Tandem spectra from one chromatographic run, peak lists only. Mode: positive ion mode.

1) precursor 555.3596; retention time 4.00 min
**strong** 133.0877, 177.1141
**medium** 89.0615, 102.0703, 124.0813, 144.0792, 155.1012, 166.0927, 221.1409, 325.1125, 553.2990, 553.3369
**weak** 117.0923, 131.0712, 134.0894, 146.0988, 149.0601, 175.0987, 188.1031, 233.0817, 251.0828, 265.1682, 277.1013, 326.1109, 331.1705, 337.1102, 347.1590, 347.1886, 349.1668, 349.1962, 357.1391, 535.2944, 552.3208

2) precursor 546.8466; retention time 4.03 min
**strong** 337.1077
**medium** 89.0617, 133.0877, 177.1145, 233.0798, 338.1120
**weak** 102.0696, 124.0814, 144.0788, 146.0955, 155.1037, 234.0835, 249.1503, 267.1578, 289.1065, 321.1803, 335.1531, 335.1855, 337.0539, 337.1618, 337.1975, 339.1127, 544.3010, 545.2963

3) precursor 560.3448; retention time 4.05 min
**strong** 89.0618, 133.0876, 349.2030
**medium** 102.0690, 124.0822, 155.1031, 177.1136, 233.0818, 249.1467, 337.1079, 349.1697, 351.2169, 557.3076
**weak** 80.0570, 107.0705, 134.0906, 144.0803, 146.0970, 149.0629, 158.1179, 184.0792, 221.1417, 263.1320, 277.1490, 279.1508, 285.0666, 289.1126, 335.1891, 338.1125, 347.1865, 350.1722, 350.2095, 351.1753, 352.1835, 557.8075, 558.3134

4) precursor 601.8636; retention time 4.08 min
**strong** 133.0879
**medium** 89.0614, 102.0687, 124.0828, 144.0795, 155.0999, 166.0916, 177.1136, 188.1053, 221.1404, 289.1085
**weak** 80.0551, 87.0482, 122.0652, 131.0729, 134.0910, 146.0955, 167.0742, 175.1003, 178.1214, 199.1288, 210.1199, 265.1669, 283.1804, 309.1948, 335.1892, 337.1054, 359.1518, 389.2009, 391.1784, 599.3654

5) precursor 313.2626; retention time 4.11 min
**strong** 149.0614
**medium** 70.0678, 105.0351
**weak** 93.0716, 107.0863, 112.0886, 119.0851, 123.0823, 127.1136, 137.0954, 147.1178, 149.1000, 150.0645, 165.1301, 189.1284, 311.1852

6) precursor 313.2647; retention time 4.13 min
**strong** 149.0622
**medium** 70.0674, 105.0356, 112.0890
**weak** 105.0727, 106.0392, 107.0510, 107.0881, 125.0626, 125.0992, 133.0659, 149.0993, 150.0657, 153.0929

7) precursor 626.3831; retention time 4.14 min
**strong** 623.0411
**medium** 89.0617, 124.0824, 133.0883, 144.0792, 177.1155, 623.3497, 624.0438
**weak** 87.0468, 102.0697, 111.0731, 117.0934, 131.0704, 146.0958, 155.1013, 166.0932, 175.0979, 181.0524, 184.0779, 188.1046, 210.1202, 221.1396, 267.1600, 413.9830, 477.9925, 479.0027, 540.0131, 541.0165, 542.0140, 559.0302, 622.0389, 623.8463, 624.3448

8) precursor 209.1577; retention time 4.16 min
**strong** 105.0365, 149.0620
**medium** 95.0514
**weak** 77.0410, 105.0678, 106.0395

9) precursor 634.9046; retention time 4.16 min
**strong** 133.0882
**medium** 89.0623, 102.0696, 124.0851, 144.0829, 155.1037, 177.1169, 221.1417, 323.1866, 337.1115, 557.2290, 632.3630, 633.3522
**weak** 80.0587, 103.0418, 131.0758, 137.0639, 146.0971, 166.0950, 175.1029, 181.0544, 184.0750, 199.1268, 201.1138, 245.1488, 289.1464, 305.1731, 307.1901, 337.2028, 349.1757, 351.1877, 351.2201, 407.2112, 408.2170, 497.2096, 632.8658

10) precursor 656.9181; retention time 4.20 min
**strong** 181.0522
**medium** 89.0622, 124.0829, 133.0882, 177.1139, 182.0563, 184.0777, 343.1121, 654.3749, 655.3710
**weak** 87.0462, 102.0698, 107.0511, 131.0729, 149.0645, 155.1031, 167.0716, 199.0642, 199.1277, 221.1414, 235.1012, 297.1560, 317.1403, 325.0968, 327.1263, 335.1837, 337.1113, 337.2048, 338.1099, 349.1673, 351.2265, 435.2411, 483.2390, 557.2307, 653.3999, 654.8754

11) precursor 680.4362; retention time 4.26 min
**strong** 89.0626, 133.0881, 365.1436
**medium** 87.0473, 119.0547, 145.0698, 147.0497, 159.1038, 163.0804, 177.1155, 189.0959, 207.1075, 233.1247, 251.1346, 335.1902, 337.1083, 337.2044, 338.1141, 349.1694, 349.2029, 351.2208, 353.2255, 365.1997, 366.1465, 367.1498, 367.2148, 383.2154, 645.4003, 680.4377
**weak** 123.0439, 131.0708, 165.0575, 295.1604, 352.2273, 391.2176, 646.3977

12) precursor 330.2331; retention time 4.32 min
**strong** 149.0625, 209.1202
**medium** 105.0356, 125.0617, 127.1130, 163.1143, 181.1256, 191.1105, 210.1241
**weak** 93.0706, 95.0883, 97.0683, 107.0882, 109.1041, 119.0863, 121.0666, 121.1014, 123.0816, 131.0877, 133.1024, 135.1161, 139.1147, 145.1038, 147.1225, 149.0987, 150.0645, 151.1145, 155.1101, 165.1277, 173.0979, 179.1093, 183.1424, 192.1117, 277.1875, 295.1962, 296.1978

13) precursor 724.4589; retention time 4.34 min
**strong** 133.0865
**medium** 89.0617, 119.0555, 145.0689, 147.0495, 163.0797, 177.1153, 189.0978, 207.1064, 221.1400, 251.1365, 323.1018, 335.1883, 351.1441, 351.2199, 352.2304, 365.2367, 367.2144, 373.1884, 383.1658, 383.2038, 385.1978, 389.1961, 393.1961, 399.2500, 405.2143, 409.1870, 409.2303, 411.1791, 413.1975, 427.2132, 439.1858, 451.1912, 543.2884, 721.3787, 724.4598

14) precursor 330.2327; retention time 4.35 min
**strong** 149.0624, 209.1200
**medium** 105.0359, 125.0613, 163.1152, 191.1088
**weak** 95.0495, 95.0889, 97.0675, 106.0375, 107.0863, 109.0658, 121.0667, 121.1049, 123.0850, 127.1153, 131.0876, 135.1178, 139.0771, 145.1017, 149.0982, 150.0646, 151.1105, 155.1101, 161.0974, 165.1306, 167.1081, 173.1021, 181.1231, 183.1405, 197.1172, 210.1206, 249.1896, 259.1736, 277.1817, 295.1956

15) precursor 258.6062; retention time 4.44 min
**strong** 105.0356
**medium** 163.0774, 179.0037, 197.0149, 215.0262
**weak** 77.0424, 95.0512, 106.0390, 133.0198, 160.9934, 164.0805, 191.0646, 198.0177, 216.0288, 233.0378

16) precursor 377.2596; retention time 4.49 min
**strong** 258.1047
**medium** 105.0353, 197.0145, 215.0259, 295.0894, 313.0997
**weak** 106.0386, 125.0971, 149.0617, 160.9927, 163.0779, 179.0029, 191.0620, 209.0726, 216.0273, 217.1477, 249.1043, 255.0591, 259.1058, 296.0931, 314.1058

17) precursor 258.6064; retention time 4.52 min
**strong** 105.0354
**medium** 106.0391, 163.0773, 179.0039, 197.0148, 215.0254
**weak** 95.0508, 160.9936, 164.0804, 198.0172, 211.0302, 216.0296, 229.0413, 233.0359

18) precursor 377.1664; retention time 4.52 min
**strong** 258.1046
**medium** 105.0352, 179.0041, 197.0150, 215.0254, 295.0891, 313.0997
**weak** 106.0387, 160.9934, 163.0767, 191.0617, 209.0722, 216.0294, 249.1048, 255.0574, 259.1071, 267.1138, 296.0934, 314.1031

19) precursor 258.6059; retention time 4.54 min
**strong** 105.0354
**medium** 106.0388, 163.0773, 179.0039, 197.0144, 215.0254
**weak** 77.0408, 95.0506, 151.0294, 160.9932, 164.0800, 198.0191, 211.0298, 216.0297, 229.0407, 233.0364

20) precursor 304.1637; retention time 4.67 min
**strong** 197.0129, 215.0265, 247.0881
**medium** 105.0342, 160.9931, 165.1310, 179.0032, 191.0602, 209.0708, 229.0765, 231.0929, 269.1067, 271.1210, 287.1209, 288.1244, 295.0880
**weak** 93.0705, 95.0890, 119.0843, 121.1053, 131.0895, 133.1034, 137.0646, 151.0285, 157.0544, 180.0063, 189.0506, 211.0642, 213.0792, 216.0293, 217.0815, 251.0974, 256.1824, 270.1107, 273.1022, 304.1628

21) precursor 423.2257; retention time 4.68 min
**strong** 215.0249, 258.1036
**medium** 105.0346, 125.0971, 163.0768, 179.0021, 189.1143, 191.0603, 197.0135, 197.0849, 209.0715, 217.1460, 227.1298, 245.1423, 247.0886, 269.1081, 287.1182, 295.0880, 313.0993, 369.2007, 387.2109, 387.2423, 399.1150, 417.1261, 421.2598
**weak** 97.1032, 149.0598, 157.0543, 166.0586, 171.1033, 206.0897, 229.0759, 257.0971, 351.1917, 400.1196, 420.2469

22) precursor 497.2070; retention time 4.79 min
**strong** 259.0957, 261.1109
**medium** 260.0997, 262.1148
**weak** 117.0708, 175.1125, 317.1373, 377.1607, 437.1797, 438.1873, 497.2018

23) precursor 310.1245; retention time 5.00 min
**strong** 166.9564
**medium** 100.0226, 116.0169, 118.0325
**weak** 71.0147, 167.9595, 168.9530, 184.9664

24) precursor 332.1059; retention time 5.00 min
**strong** 140.0139, 149.0599
**medium** 105.0356, 177.0283, 332.1031
**weak** 69.0711, 91.0556, 107.0846, 109.1017, 111.0829, 119.0851, 120.9664, 121.0640, 121.1019, 123.0802, 133.1007, 139.1133, 141.0157, 142.0117, 150.0645, 151.0673, 153.0878, 156.1131, 157.1242, 178.0329, 193.1220, 195.0352, 201.9706, 215.0205, 285.0641, 294.2173, 315.2027

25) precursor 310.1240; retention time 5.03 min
**strong** 166.9561
**medium** 71.0148, 116.0165, 118.0324
**weak** 86.9905, 100.0217, 167.9590, 168.9516, 184.9656

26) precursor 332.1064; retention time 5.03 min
**strong** 149.0596
**medium** 105.0338, 140.0143, 150.0645, 177.0290
**weak** 81.0722, 93.0715, 95.0495, 95.0855, 97.0657, 107.0866, 109.1038, 111.0782, 121.0668, 121.0983, 125.0950, 135.0804, 135.1175, 137.0954, 139.1117, 140.1153, 141.0165, 145.0997, 155.1045, 193.1226, 212.1347, 215.0211, 293.2077, 295.2198

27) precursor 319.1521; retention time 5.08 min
**strong** 319.1495
**medium** 105.0373, 149.0596, 151.0657, 197.1145, 215.0212
**weak** 93.0706, 131.0856, 133.1025, 137.0646, 149.0976, 150.0653, 161.0972, 201.1247

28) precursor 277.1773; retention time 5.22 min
**strong** 277.1749
**medium** 95.0850, 107.0868, 127.0143, 133.1002
**weak** 79.0549, 91.0552, 93.0696, 105.0413, 105.0682, 109.0029, 109.0992, 135.0798, 142.0794, 145.1016, 147.1164, 149.0957, 175.1460, 215.0236

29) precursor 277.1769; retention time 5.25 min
**strong** 277.1762
**medium** 119.0845
**weak** 81.0707, 93.0724, 95.0844, 105.0321, 107.0867, 109.0663, 109.0995, 117.0700, 127.0144, 131.0865, 135.1152, 137.0596, 137.0945, 149.0984, 163.1114, 215.0231

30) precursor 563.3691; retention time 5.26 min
**strong** 563.3740
**weak** 145.1015, 159.1133, 189.1164, 201.1276, 213.1093, 227.1261, 233.0759, 261.1068, 261.1464, 277.1790, 323.1838, 341.0890, 351.2086, 353.0991, 353.2014, 354.1023, 363.2118, 371.1532, 387.2032, 401.2159, 447.2706, 505.3079, 560.3213, 561.3391

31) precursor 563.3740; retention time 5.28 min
**strong** 563.3737
**weak** 201.1262, 227.1247, 233.0818, 261.1099, 323.0791, 323.1814, 351.1810, 351.2072, 353.1003, 447.2741, 560.3344, 561.2647, 561.3390

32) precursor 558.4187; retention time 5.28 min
**strong** 117.0907, 175.1332, 261.1099
**medium** 59.0531, 109.1002, 118.0929, 127.0742, 127.1122, 139.0702, 143.1047, 151.1115, 153.0891, 155.1053, 163.0747, 167.1043, 173.1296, 183.1001, 189.1164, 201.1245, 209.1523, 213.1149, 227.1260, 233.1582, 262.1112, 277.1782, 319.1846, 321.1658, 323.1831, 341.0853, 347.1810, 347.2204, 349.1980, 351.1819, 415.2434, 555.2856, 556.2856

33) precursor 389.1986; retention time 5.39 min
**strong** 105.0697, 140.0042, 154.0021
**medium** 114.0072, 121.0639, 126.0060, 149.0094, 163.0067, 182.0323, 190.9839, 191.0381, 201.0419, 208.9952, 210.0643, 219.0527, 237.0624, 247.0484, 265.0577, 266.1256, 283.0697, 288.9842, 303.1096, 306.9955, 321.1205, 345.0475, 363.0575
**weak** 93.0701, 106.0731, 119.0505, 172.9749, 183.0330, 227.0069, 229.0388, 238.0954, 322.1246, 325.0049

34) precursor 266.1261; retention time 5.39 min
**strong** 219.0536, 237.0634
**medium** 89.0238, 110.9750, 114.0071, 126.0061, 126.9699, 128.9839, 131.0383, 140.0040, 144.9798, 146.9947, 149.0483, 162.9914, 165.0061, 167.0591, 172.9760, 183.0321, 190.9850, 201.0414, 207.0507, 208.9968, 221.0682, 225.0649
**weak** 129.0212, 147.0324, 153.9992, 161.0473, 165.0407, 181.0005, 189.0411, 205.0365, 223.0505, 227.0071, 238.0656, 247.0502

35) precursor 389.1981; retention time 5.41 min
**strong** 105.0696
**medium** 121.0640, 140.0044, 149.0094, 154.0019, 163.0063, 182.0328, 208.9945, 210.0626, 219.0532, 237.0631, 247.0457, 265.0590, 306.9940, 321.1199, 363.0572
**weak** 93.0704, 105.0391, 106.0737, 114.0070, 126.0067, 165.0862, 172.9751, 190.9851, 191.0383, 201.0415, 225.0636, 227.0062, 238.0960, 266.1256, 283.0682, 288.9856, 303.1086, 322.1205, 325.0079, 345.0473

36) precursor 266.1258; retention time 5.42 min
**strong** 219.0521, 237.0628
**medium** 89.0241, 105.0329, 110.9757, 114.0074, 126.9683, 128.9832, 131.0375, 140.0047, 144.9808, 146.9971, 147.0326, 149.0469, 162.9907, 165.0074, 167.0589, 172.9744, 183.0322, 190.9858, 201.0419, 208.9956, 221.0676, 225.0624, 249.1438
**weak** 100.9915, 108.9589, 126.0066, 133.0646, 148.9738, 155.0438, 189.0440, 203.0587, 207.0473, 223.0457, 227.0060

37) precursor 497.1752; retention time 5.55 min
**strong** 261.1070, 497.1732
**medium** 262.1107
**weak** 99.0457, 109.1000, 129.0521, 133.0860, 149.0596, 155.1046, 233.0771, 259.0929, 269.1345, 277.0652, 381.0917, 494.2946, 495.1996, 495.2815

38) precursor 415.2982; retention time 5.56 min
**strong** 415.2989
**weak** 105.0327, 121.1007, 147.1167, 149.0590, 155.1061, 157.0951, 173.0922, 215.0186, 217.0818, 227.1291, 233.0790, 245.1349, 353.2017, 361.2293, 413.2259, 413.2874

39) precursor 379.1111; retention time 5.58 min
**strong** 379.1112
**medium** 377.2271
**weak** 95.0872, 109.0641, 109.1010, 111.0795, 131.0732, 135.0814, 145.0985, 147.1166, 149.0576, 149.0955, 153.0894, 175.1062, 185.1321, 193.1216, 197.0104, 235.0884, 359.1965, 361.2277, 377.1912

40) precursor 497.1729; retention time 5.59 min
**strong** 261.1064, 497.1727
**weak** 97.1013, 109.1024, 129.0519, 133.0846, 145.0965, 153.0899, 177.1116, 233.0770, 259.0898, 262.1100, 277.0662, 285.0583, 381.0926, 495.2463, 495.2895

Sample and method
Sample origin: Homo sapiens
Acquired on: maXis
Study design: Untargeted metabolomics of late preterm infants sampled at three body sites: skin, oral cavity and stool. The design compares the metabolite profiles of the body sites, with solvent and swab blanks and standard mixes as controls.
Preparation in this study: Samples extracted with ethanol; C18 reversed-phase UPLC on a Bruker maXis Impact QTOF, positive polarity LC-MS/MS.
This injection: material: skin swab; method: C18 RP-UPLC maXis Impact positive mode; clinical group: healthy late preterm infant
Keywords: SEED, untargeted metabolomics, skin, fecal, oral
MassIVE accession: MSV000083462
